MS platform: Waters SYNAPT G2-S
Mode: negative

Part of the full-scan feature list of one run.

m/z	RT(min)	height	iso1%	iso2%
352.825	14.17	5.2e2	-	-
374.811	14.17	3.4e2	-	-
243.880	14.19	3.4e2	-	-
249.835	14.21	3.2e2	-	-
221.842	14.24	6.1e2	-	-
219.845	14.26	8.5e2	-	-
257.820	14.26	3.8e2	-	-
272.826	14.26	3.2e2	-	-
271.837	14.30	3.3e2	-	-
226.917	14.30	3.3e2	-	-
133.930	14.32	4.1e2	-	-
243.879	14.39	2.8e2	-	-
309.871	14.44	3.5e2	-	-
365.805	14.46	3.7e2	-	-
255.822	14.46	3.7e2	-	-
254.915	14.52	2.9e2	-	-
300.862	14.52	2.8e2	-	-
248.844	14.75	3.4e2	-	-
